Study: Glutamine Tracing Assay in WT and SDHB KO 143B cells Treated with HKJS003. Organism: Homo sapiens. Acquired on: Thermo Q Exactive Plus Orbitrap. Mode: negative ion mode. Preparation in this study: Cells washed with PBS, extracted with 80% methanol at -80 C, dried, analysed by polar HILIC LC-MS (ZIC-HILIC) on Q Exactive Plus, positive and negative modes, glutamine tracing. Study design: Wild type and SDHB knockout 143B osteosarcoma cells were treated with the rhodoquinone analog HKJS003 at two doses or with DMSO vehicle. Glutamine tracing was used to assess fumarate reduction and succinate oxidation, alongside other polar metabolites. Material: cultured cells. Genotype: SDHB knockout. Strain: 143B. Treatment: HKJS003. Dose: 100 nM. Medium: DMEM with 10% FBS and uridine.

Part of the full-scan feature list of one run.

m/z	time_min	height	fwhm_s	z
89.013	7.62	1.8e5	10	-
196.064	7.62	1.8e5	16	-
147.030	7.62	1.8e5	9	-
174.066	7.62	1.8e5	10	-
140.045	7.62	1.8e5	17	-
212.094	7.62	1.8e5	51	-
239.105	7.62	1.8e5	13	-
155.035	7.62	1.8e5	9	-
188.057	7.62	1.6e5	12	-
178.061	7.62	1.6e5	13	-
107.037	7.62	1.5e5	6	-
151.062	7.62	1.5e5	27	-
104.024	7.62	1.5e5	6	-
135.030	7.62	1.5e5	16	-
241.084	7.62	1.5e5	7	-
132.019	7.62	1.5e5	10	-
159.030	7.62	1.5e5	12	-
204.088	7.62	1.4e5	45	-
292.892	7.62	1.4e5	17	-
162.078	7.62	1.4e5	13	-
151.050	7.62	1.4e5	38	-
142.040	7.62	1.4e5	12	-
137.046	7.62	1.4e5	6	-
255.100	7.62	1.4e5	7	-
203.057	7.62	1.4e5	6	-
188.093	7.62	1.3e5	7	-
108.055	7.62	1.3e5	7	-
115.014	7.62	1.3e5	4	-
176.046	7.62	1.3e5	9	-
135.019	7.62	1.3e5	12	-
203.093	7.62	1.3e5	26	-
158.035	7.62	1.2e5	7	-
232.084	7.62	1.2e5	7	-
170.046	7.62	1.2e5	9	-
177.041	7.62	1.2e5	10	-
167.057	7.62	1.2e5	7	-
162.030	7.62	1.1e5	9	-
135.067	7.62	1.1e5	12	-
223.074	7.62	1.0e5	6	-
227.069	7.62	9.8e4	10	-
187.073	7.62	9.5e4	6	-
172.051	7.62	9.4e4	7	-
158.071	7.62	9.3e4	10	-
236.928	7.62	9.3e4	14	-
269.116	7.62	9.2e4	6	-
98.035	7.62	9.1e4	6	-
126.030	7.62	8.9e4	43	-
156.041	7.62	8.9e4	6	-
168.041	7.62	8.9e4	6	-
219.088	7.62	8.6e4	10	-
247.040	7.62	8.3e4	22	-
140.975	7.62	8.3e4	10	-
215.068	7.62	8.1e4	6	-
219.052	7.62	7.9e4	16	-
155.045	7.62	7.9e4	9	-
267.100	7.62	7.9e4	9	-
144.019	7.62	7.8e4	6	-
180.077	7.62	7.8e4	6	-
209.067	7.62	7.5e4	9	-
230.068	7.62	7.5e4	14	-
258.100	7.62	7.4e4	4	-
119.060	7.62	7.4e4	7	-
243.065	7.62	7.3e4	4	-
215.093	7.62	7.2e4	9	-
249.089	7.62	7.0e4	6	-
169.833	7.62	6.8e4	10	-
110.925	7.62	6.7e4	13	-
209.094	7.62	6.7e4	12	-
222.078	7.62	6.5e4	10	-
238.085	7.62	6.5e4	4	-
231.088	7.62	6.4e4	4	-
226.084	7.62	6.2e4	9	-
221.067	7.62	6.1e4	4	-
442.867	7.62	5.7e4	17	-
239.069	7.62	5.4e4	4	-
234.099	7.62	5.4e4	4	-
288.120	7.62	5.3e4	10	-
268.096	7.62	5.2e4	7	-
273.111	7.62	5.2e4	7	-
266.081	7.62	5.1e4	7	-
280.096	7.62	5.0e4	9	-
294.111	7.62	5.0e4	6	-
229.049	7.62	5.0e4	6	-
284.126	7.62	4.9e4	12	-
256.095	7.62	4.8e4	4	-
257.080	7.62	4.8e4	6	-
290.116	7.62	4.7e4	4	-
238.073	7.62	4.7e4	4	-
242.068	7.62	4.4e4	4	-
254.105	7.62	4.4e4	6	-
242.961	7.63	5.8e4	14	-
213.089	7.65	2.5e5	14	-
169.051	7.65	1.4e5	13	-
207.088	7.65	1.3e5	14	-
146.866	7.65	1.2e5	17	-
161.056	7.65	1.1e5	14	-
127.014	7.65	8.7e4	30	-
141.030	7.65	8.4e4	16	-
70.945	7.65	8.0e4	17	-
225.054	7.65	7.4e4	6	-
212.057	7.65	7.0e4	9	-
268.914	7.65	6.3e4	12	-
347.891	7.65	4.4e4	16	-
285.111	7.65	4.4e4	7	-
248.054	7.65	2.2e5	20	-
370.869	7.67	1.4e5	14	-
144.869	7.67	1.1e5	16	-
220.083	7.67	8.1e4	8	-
240.100	7.67	4.8e4	6	-
263.105	7.67	4.6e4	4	-
121.032	7.69	1.9e5	22	-
233.924	7.69	1.6e5	21	-
176.056	7.69	1.4e5	10	-
218.068	7.69	9.7e4	10	-
163.039	7.69	8.0e4	17	-
346.879	7.69	7.0e4	17	-
286.139	7.69	4.3e4	7	-
326.065	7.70	1.5e5	10	-
160.061	7.72	2.4e5	13	-
268.801	7.72	2.1e5	9	-
287.912	7.72	1.9e5	22	1
158.081	7.72	1.8e5	23	-
250.093	7.72	1.6e5	7	-
116.034	7.72	1.6e5	40	-
241.029	7.72	1.3e5	5	-
438.985	7.72	1.2e5	4	1
268.902	7.72	1.2e5	7	-
211.931	7.72	9.8e4	6	-
227.104	7.72	9.3e4	13	-
231.099	7.72	6.9e4	10	-
266.116	7.72	6.5e4	14	-
246.100	7.72	6.3e4	17	-
265.019	7.72	6.0e4	6	-
243.026	7.72	5.6e4	4	-
270.899	7.72	5.5e4	7	-
286.772	7.72	5.2e4	9	-
282.778	7.72	4.3e4	6	-
282.034	7.72	3.0e5	6	-
360.011	7.72	1.6e5	6	-
311.103	7.72	9.5e4	7	-
284.775	7.72	8.0e4	6	-
327.037	7.72	4.3e4	6	-
117.018	7.74	3.1e5	17	-
309.096	7.74	2.2e5	6	-
217.018	7.74	1.8e5	9	-
213.971	7.74	1.8e5	7	-
187.097	7.74	1.5e5	34	-
192.066	7.74	1.4e5	39	-
134.864	7.74	1.2e5	36	-
238.128	7.74	1.0e5	33	-
112.998	7.74	1.0e5	24	-
105.018	7.74	1.0e5	47	-
210.842	7.74	9.4e4	6	-
260.980	7.74	8.6e4	5	-
208.845	7.74	8.4e4	6	-
239.077	7.74	8.2e4	15	-
154.880	7.74	7.5e4	9	-
245.924	7.74	7.4e4	4	-
471.079	7.74	7.3e4	7	-
328.062	7.74	5.6e4	10	-
507.056	7.74	5.1e4	6	-
233.043	7.74	4.9e4	10	-
247.920	7.75	5.0e4	4	-
470.083	7.75	4.3e4	6	-
132.867	7.77	2.2e5	38	-
88.003	7.77	1.8e5	29	-
369.121	7.77	1.6e5	7	-
211.973	7.77	1.5e5	6	-
135.894	7.77	1.2e5	7	-
102.018	7.77	1.0e5	23	-
140.071	7.77	9.8e4	19	-
258.982	7.77	9.1e4	3	-
412.970	7.77	4.4e4	6	-
246.922	7.77	2.1e5	7	-
142.050	7.79	1.9e5	24	-
127.075	7.79	8.3e4	29	-
191.019	7.79	7.6e4	9	-
353.014	7.79	7.5e4	5	-
108.044	7.79	6.4e4	6	-
155.070	7.79	6.3e4	10	-
355.011	7.79	6.3e4	4	-
275.000	7.79	5.0e4	7	-
248.919	7.79	1.9e5	6	-
329.006	7.79	7.4e4	7	-
295.055	7.81	1.4e5	6	1
96.976	7.81	1.4e5	17	-
131.070	7.81	8.7e4	19	-
293.010	7.82	3.0e5	8	1
178.006	7.84	3.0e5	6	-
156.056	7.84	1.7e5	13	-
119.060	7.84	1.6e5	24	-
135.066	7.84	1.4e5	11	-
317.050	7.84	1.3e5	4	-
211.073	7.84	1.2e5	13	-
297.244	7.84	1.2e5	7	-
100.003	7.84	1.1e5	40	-
126.055	7.84	9.7e4	26	-
129.018	7.84	9.4e4	26	-
251.105	7.84	8.2e4	13	-
105.037	7.84	8.2e4	20	-
113.060	7.84	7.9e4	13	-
257.116	7.84	6.9e4	29	-
167.057	7.84	6.6e4	11	-
115.050	7.84	6.3e4	13	-
213.149	7.84	6.1e4	7	-
264.100	7.84	5.9e4	6	-
136.039	7.84	5.8e4	6	-
278.116	7.84	4.9e4	17	-
229.072	7.84	4.6e4	6	-
221.067	7.84	4.6e4	4	-
319.047	7.84	4.5e4	3	-
339.032	7.84	4.4e4	4	-
349.072	7.84	8.6e4	10	1
259.079	7.84	6.3e4	10	-
505.248	7.84	5.9e4	15	1
414.083	7.84	4.5e4	7	-
212.053	7.86	2.5e5	9	-
400.131	7.86	1.4e5	6	-
113.034	7.86	1.4e5	11	-
76.003	7.86	1.4e5	10	-
100.984	7.86	1.2e5	26	-
120.019	7.86	1.2e5	16	-
186.038	7.86	1.1e5	10	-
378.137	7.86	1.0e5	7	1
275.065	7.86	8.8e4	7	-
293.029	7.86	8.5e4	7	-
330.003	7.86	8.0e4	6	-
94.040	7.86	6.2e4	6	-
422.114	7.86	5.7e4	6	-
302.086	7.86	5.0e4	9	-
307.095	7.86	4.6e4	7	-
281.061	7.86	4.4e4	9	-
169.122	7.86	4.3e4	7	-
281.073	7.87	1.9e5	7	1
412.087	7.87	1.4e5	7	-
256.120	7.87	7.4e4	11	-
238.010	7.87	6.1e4	6	-
347.075	7.89	2.7e5	11	1
94.003	7.89	2.3e5	9	-
136.990	7.89	2.1e5	67	-
117.020	7.89	2.0e5	6	-
134.071	7.89	1.9e5	10	-
203.028	7.89	1.6e5	7	-
111.055	7.89	1.5e5	31	-
292.016	7.89	1.5e5	7	-
146.054	7.89	1.4e5	16	-
115.014	7.89	1.4e5	13	-
112.039	7.89	1.4e5	115	-
98.035	7.89	1.4e5	11	-
104.024	7.89	1.3e5	7	-
116.927	7.89	1.3e5	28	-
110.043	7.89	1.2e5	11	-
155.035	7.89	1.1e5	7	-
158.043	7.89	1.1e5	9	-
176.082	7.89	8.1e4	10	-
170.046	7.89	7.5e4	7	-
137.046	7.89	7.4e4	7	-
97.003	7.89	6.9e4	7	-
491.232	7.89	6.3e4	16	-
162.030	7.89	6.2e4	9	-
293.137	7.89	5.0e4	9	-
127.039	7.89	5.0e4	9	-
305.104	7.89	1.9e5	10	-
277.033	7.89	6.3e4	11	-
439.142	7.89	5.0e4	9	1
303.055	7.89	4.7e4	7	-
431.160	7.89	4.6e4	10	-
508.146	7.89	4.4e4	7	-
72.008	7.91	2.9e5	14	-
133.991	7.91	2.2e5	67	-
108.055	7.91	1.7e5	30	-
463.094	7.91	1.2e5	14	-
191.057	7.91	1.1e5	13	-
119.047	7.91	1.1e5	13	-
213.078	7.91	1.1e5	17	-
664.118	7.91	1.1e5	10	1
199.073	7.91	1.1e5	13	-
122.024	7.91	1.0e5	23	-
135.030	7.91	1.0e5	16	-
158.071	7.91	9.7e4	14	-
89.013	7.91	9.6e4	7	-
177.041	7.91	9.4e4	9	-
203.057	7.91	8.5e4	10	-
185.046	7.91	7.8e4	9	-
199.062	7.91	6.7e4	6	-
141.066	7.91	6.5e4	6	-
158.054	7.91	6.4e4	6	-
413.085	7.91	5.8e4	9	-
220.083	7.91	5.7e4	4	-
376.092	7.91	4.6e4	7	-
296.126	7.91	4.5e4	7	-
139.984	7.93	2.3e5	13	-
249.109	7.93	1.1e5	9	-
295.102	7.93	1.1e5	7	-
312.047	7.93	1.1e5	7	-
199.133	7.93	9.4e4	34	-
194.049	7.93	9.3e4	11	-
159.102	7.93	7.7e4	29	-
329.139	7.93	7.2e4	9	-
340.070	7.93	6.8e4	9	-
155.045	7.93	5.5e4	11	-
430.157	7.94	2.3e5	7	-
367.128	7.94	6.8e4	13	-
271.102	7.96	2.0e5	7	1
118.054	7.96	1.9e5	10	-
374.094	7.96	8.4e4	7	-
141.016	7.96	7.8e4	20	-
217.119	7.96	4.9e4	6	-
238.109	7.96	6.0e4	43	-
354.073	7.96	4.4e4	17	-
211.083	7.98	2.5e5	13	-
85.998	7.98	8.8e4	34	-
376.157	7.99	4.5e4	10	-
282.066	8.00	1.5e5	17	-
349.162	8.00	1.2e5	10	-
114.027	8.00	1.2e5	20	-
103.998	8.00	1.0e5	44	-
144.066	8.00	9.9e4	30	-
411.165	8.00	9.9e4	12	-
228.990	8.00	8.8e4	14	-
367.081	8.00	8.2e4	21	-
117.068	8.00	8.0e4	27	-
397.116	8.00	7.2e4	11	1
213.149	8.00	6.0e4	7	-
401.076	8.00	5.7e4	13	-
155.107	8.00	5.4e4	7	-
353.090	8.00	4.6e4	13	-
169.097	8.03	2.3e5	23	-
162.076	8.03	2.2e5	10	-
108.044	8.03	1.0e5	21	-
283.114	8.03	8.0e4	7	-
172.142	8.03	6.8e4	19	-
282.092	8.03	6.1e4	10	-
307.084	8.03	5.6e4	13	-
271.095	8.03	5.1e4	4	-
105.988	8.03	5.0e4	6	-
473.240	8.03	5.8e4	14	1
359.120	8.05	2.8e5	12	1
152.995	8.05	2.8e5	10	-
192.988	8.05	2.5e5	13	-
225.061	8.05	2.3e5	26	-
93.045	8.05	1.7e5	13	-
546.173	8.05	1.7e5	19	-
83.013	8.05	1.6e5	27	-
110.071	8.05	1.3e5	16	-
95.013	8.05	1.3e5	24	-
123.044	8.05	1.0e5	27	-
307.115	8.05	8.6e4	20	-
228.064	8.05	7.5e4	7	-
693.262	8.05	7.4e4	9	1
417.188	8.05	7.1e4	19	1
241.072	8.05	6.1e4	9	-
358.127	8.05	6.0e4	7	-
442.125	8.05	5.3e4	9	-
428.109	8.06	3.4e5	9	1
319.091	8.06	9.2e4	13	-
644.269	8.06	7.7e4	10	1
436.159	8.08	3.4e5	11	1
316.117	8.08	3.4e5	11	1
294.070	8.08	2.4e5	10	-
125.000	8.08	1.8e5	13	-
346.127	8.08	1.3e5	10	1
174.067	8.08	1.3e5	9	-
218.103	8.08	1.2e5	43	-
155.058	8.08	1.2e5	16	-
167.011	8.08	1.0e5	10	-
230.019	8.08	1.0e5	11	-
300.085	8.08	7.2e4	7	-
311.110	8.08	6.6e4	6	-
376.138	8.08	5.3e4	14	-
241.181	8.08	4.6e4	7	-
102.027	8.08	4.6e4	6	-
257.099	8.08	2.6e5	10	1
513.199	8.08	6.8e4	10	-
314.113	8.08	4.9e4	17	-
370.113	8.08	4.5e4	23	-
303.105	8.10	1.8e5	13	1
181.026	8.10	1.7e5	10	-
305.124	8.10	1.7e5	7	-
125.023	8.10	1.5e5	37	-
201.077	8.10	1.3e5	7	-
99.008	8.10	1.3e5	28	-
329.121	8.10	8.6e4	12	-
428.215	8.10	7.3e4	14	1
317.112	8.10	7.2e4	10	-
102.018	8.10	6.5e4	9	-
418.149	8.10	6.4e4	11	-
181.071	8.10	5.9e4	11	-
249.089	8.10	4.8e4	7	-
320.101	8.12	1.6e5	10	-
176.056	8.12	1.3e5	13	-
110.043	8.12	1.1e5	9	-
295.043	8.12	1.1e5	11	-
137.986	8.12	9.7e4	33	-
227.992	8.12	8.6e4	4	-
200.057	8.12	7.3e4	7	-
346.068	8.12	6.1e4	7	-
385.116	8.12	5.5e4	16	-
222.078	8.12	4.9e4	9	-
234.099	8.12	4.5e4	4	-
